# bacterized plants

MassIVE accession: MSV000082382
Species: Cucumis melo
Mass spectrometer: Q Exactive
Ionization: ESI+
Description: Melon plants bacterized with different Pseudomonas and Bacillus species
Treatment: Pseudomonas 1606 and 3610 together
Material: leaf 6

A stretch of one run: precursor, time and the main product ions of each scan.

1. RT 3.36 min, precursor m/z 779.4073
n	ProductMz	Relative intensity
1	81.0372	5
2	128.9019	6
3	163.0391	8
4	177.0548	9
5	186.9462	5
6	248.9070	6
7	531.3513	11
8	533.9745	6
9	693.4035	25
10	735.2920	9
11	735.4141	64
12	779.4050	100

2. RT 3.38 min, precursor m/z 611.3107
n	ProductMz	Relative intensity
1	245.0636	11
2	277.1772	21
3	289.0534	24
4	345.2408	19
5	408.1753	10
6	463.2328	18
7	507.2193	12
8	525.3051	9
9	549.3039	24
10	567.2386	10
11	567.3135	48
12	575.2847	13
13	593.2942	53
14	611.3036	100

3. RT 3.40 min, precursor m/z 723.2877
n	ProductMz	Relative intensity
1	136.0755	15
2	204.0655	14
3	259.1076	6
4	287.1025	43
5	305.1133	44
6	306.0982	11
7	325.1201	6
8	327.1345	7
9	355.1313	10
10	357.1441	16
11	381.1088	12
12	387.1555	12
13	534.1890	27
14	566.2150	100

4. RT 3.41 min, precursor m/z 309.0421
n	ProductMz	Relative intensity
1	81.0702	4
2	98.9842	100
3	108.0811	3
4	147.0443	11
5	157.0262	11
6	174.9923	9
7	235.1706	4

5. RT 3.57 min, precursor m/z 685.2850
n	ProductMz	Relative intensity
1	133.1756	4
2	179.0556	16
3	321.1214	14
4	350.0434	4
5	360.1078	7
6	452.1944	7
7	456.1911	16
8	470.2062	22
9	496.1843	5
10	497.1871	7
11	609.2739	13
12	653.2586	84
13	685.2791	100

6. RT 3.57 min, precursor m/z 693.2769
n	ProductMz	Relative intensity
1	172.0394	18
2	204.0658	100
3	230.1053	9
4	258.0997	9
5	271.1080	8
6	272.1155	11
7	287.1027	11
8	300.1104	24
9	309.1233	9
10	318.1211	36
11	336.1309	5
12	341.1500	10
13	367.1295	10
14	504.2144	13

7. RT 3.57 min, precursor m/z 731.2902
n	ProductMz	Relative intensity
1	179.0552	20
2	227.0916	3
3	317.0896	13
4	339.0971	9
5	361.0800	100
6	393.1063	12
7	467.1784	3
8	516.2125	3
9	518.1509	5
10	542.1862	12
11	574.2109	4
12	667.2358	14
13	699.2596	20
14	731.2883	65

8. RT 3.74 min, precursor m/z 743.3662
n	ProductMz	Relative intensity
1	113.0962	11
2	114.0996	5
3	351.1419	22
4	484.3132	3
5	486.3207	4
6	595.2883	5
7	639.2773	4
8	683.3409	100
9	699.2986	6
10	743.3700	42

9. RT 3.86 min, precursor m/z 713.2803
n	ProductMz	Relative intensity
1	317.0901	11
2	329.0898	62
3	466.1742	81
4	468.1900	20
5	480.1932	15
6	481.1981	24
7	498.2006	11
8	510.1650	24
9	524.1783	22
10	525.1873	80
11	542.1906	35
12	556.2052	26
13	557.2136	100
14	713.2769	36

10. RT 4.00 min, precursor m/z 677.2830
n	ProductMz	Relative intensity
1	218.0815	72
2	236.0920	20
3	243.1124	13
4	246.0770	9
5	250.1075	100
6	271.1076	35
7	289.1183	65
8	321.1234	10
9	339.1341	32
10	351.0992	13
11	357.1446	16
12	371.1609	13
13	488.1830	19
14	520.2078	23

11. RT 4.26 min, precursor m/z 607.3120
n	ProductMz	Relative intensity
1	169.1203	3
2	189.0159	4
3	317.1367	7
4	331.1731	25
5	338.3454	1
6	479.1905	11
7	563.2477	6
8	607.3101	100

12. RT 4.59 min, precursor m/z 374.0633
n	ProductMz	Relative intensity
1	98.9842	100
2	174.9922	24
3	176.9891	12
4	251.0003	8
5	252.9972	15
6	329.0052	7

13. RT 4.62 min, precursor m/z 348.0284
n	ProductMz	Relative intensity
1	139.0155	35
2	145.1690	7
3	166.0196	6
4	212.0894	7
5	213.7841	7
6	215.0254	8
7	246.2660	7
8	272.9814	100

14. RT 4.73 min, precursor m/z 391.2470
n	ProductMz	Relative intensity
1	90.9458	1
2	149.0236	13
3	391.2465	100

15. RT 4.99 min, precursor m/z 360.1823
n	ProductMz	Relative intensity
1	105.0336	17
2	106.0371	9
3	123.1544	2
4	149.0599	100
5	150.0632	77
6	255.8942	2
7	311.1298	3

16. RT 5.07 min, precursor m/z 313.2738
n	ProductMz	Relative intensity
1	81.0698	10
2	83.0854	5
3	84.9597	3
4	85.1012	20
5	89.0596	3
6	95.0856	21
7	97.1012	3
8	109.1010	16
9	123.1167	10
10	192.9095	3
11	235.1710	3
12	239.2365	3
13	248.8991	10
14	313.2720	100

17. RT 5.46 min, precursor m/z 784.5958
n	ProductMz	Relative intensity
1	86.0966	10
2	124.9999	6
3	184.0734	100
4	277.1791	3
5	304.2632	30
6	320.2224	3

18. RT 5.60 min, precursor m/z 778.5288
n	ProductMz	Relative intensity
1	81.0701	3
2	86.0966	11
3	111.0441	4
4	124.9999	6
5	137.0598	19
6	184.0735	100
7	203.1790	3
8	231.1746	5
9	249.1849	5
10	277.1798	24
11	295.1903	7
12	589.4472	28
13	621.4730	7

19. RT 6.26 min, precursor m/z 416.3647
n	ProductMz	Relative intensity
1	95.0855	3
2	122.0728	3
3	123.0806	3
4	150.0676	18
5	151.0756	100
6	152.0797	12
7	164.0828	5
8	177.0911	10
9	178.0944	5
10	191.1068	26
11	192.1103	4
12	205.1227	5
13	206.1262	3
14	416.3650	60

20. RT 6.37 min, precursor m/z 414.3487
n	ProductMz	Relative intensity
1	95.0856	4
2	109.1011	3
3	150.0677	23
4	151.0755	100
5	152.0835	9
6	164.0832	4
7	165.0916	4
8	166.0950	3
9	175.0752	3
10	189.0912	3
11	191.1068	28
12	205.1224	5
13	206.1262	3
14	414.3491	76

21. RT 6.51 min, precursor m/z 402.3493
n	ProductMz	Relative intensity
1	83.0856	3
2	97.1012	2
3	121.0649	3
4	136.0519	21
5	137.0598	54
6	138.0677	31
7	149.0598	3
8	149.0961	2
9	150.0677	13
10	163.0755	8
11	177.0911	70
12	191.1067	6
13	192.1127	3
14	402.3495	100

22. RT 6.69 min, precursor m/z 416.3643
n	ProductMz	Relative intensity
1	122.0724	4
2	123.0804	3
3	150.0676	24
4	151.0755	100
5	152.0832	8
6	164.0835	4
7	177.0911	5
8	178.0942	2
9	191.1067	25
10	416.3652	69

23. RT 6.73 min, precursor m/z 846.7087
n	ProductMz	Relative intensity
1	150.0677	10
2	151.0755	32
3	152.0833	4
4	164.0835	3
5	191.1066	16
6	416.3650	100

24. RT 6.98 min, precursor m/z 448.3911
n	ProductMz	Relative intensity
1	135.0807	13
2	163.0750	8
3	163.1114	11
4	165.0912	100
5	166.0945	56
6	191.1064	9
7	192.1093	8
8	195.0648	12
9	196.0675	8
10	205.1225	7
11	209.0797	8
12	223.0963	7
13	237.1107	7
14	430.3766	72

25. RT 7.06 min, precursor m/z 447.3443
n	ProductMz	Relative intensity
1	135.0806	1
2	165.0912	7
3	181.0498	5
4	195.0652	14
5	209.0806	9
6	223.0968	12
7	237.1124	12
8	251.1278	9
9	265.1432	5
10	279.1583	2
11	321.2057	2
12	335.2209	1
13	429.3733	2
14	447.3469	100

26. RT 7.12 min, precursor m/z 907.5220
n	ProductMz	Relative intensity
1	368.2113	2
2	401.3411	3
3	441.1944	3
4	481.3898	2
5	495.1701	10
6	496.1684	5
7	541.2074	9
8	569.2040	100
9	597.1957	17
10	628.2196	19
11	629.2228	30
12	630.1396	2

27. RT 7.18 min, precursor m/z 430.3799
n	ProductMz	Relative intensity
1	121.0649	3
2	136.0885	6
3	164.0834	44
4	165.0912	100
5	166.0959	3
6	205.1227	9
7	430.3806	91

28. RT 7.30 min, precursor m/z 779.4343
n	ProductMz	Relative intensity
1	81.0702	10
2	109.1016	3
3	113.0001	4
4	133.1016	4
5	134.9813	3
6	137.0596	3
7	175.1484	3
8	184.0733	3
9	331.2624	20
10	349.1992	8
11	369.2773	3
12	387.2899	13
13	667.4531	100
14	779.4446	31

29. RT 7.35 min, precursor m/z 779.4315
n	ProductMz	Relative intensity
1	81.0701	5
2	95.0855	9
3	112.9999	4
4	119.0860	3
5	121.1010	3
6	133.1013	3
7	137.0600	5
8	175.1480	3
9	179.1420	3
10	277.1766	3
11	331.2646	12
12	349.1988	5
13	387.2881	10
14	667.4526	100

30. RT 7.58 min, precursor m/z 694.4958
n	ProductMz	Relative intensity
1	128.1587	2
2	264.7931	3
3	327.0784	12
4	383.1414	35
5	439.2034	61
6	495.2663	100
7	551.3289	51
8	597.5363	3
9	607.3922	56
10	663.4570	36

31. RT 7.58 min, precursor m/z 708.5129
n	ProductMz	Relative intensity
1	134.9816	4
2	327.0779	13
3	383.1412	30
4	439.2036	55
5	495.2661	100
6	551.3288	47
7	596.4733	5
8	607.3918	47
9	663.4543	30
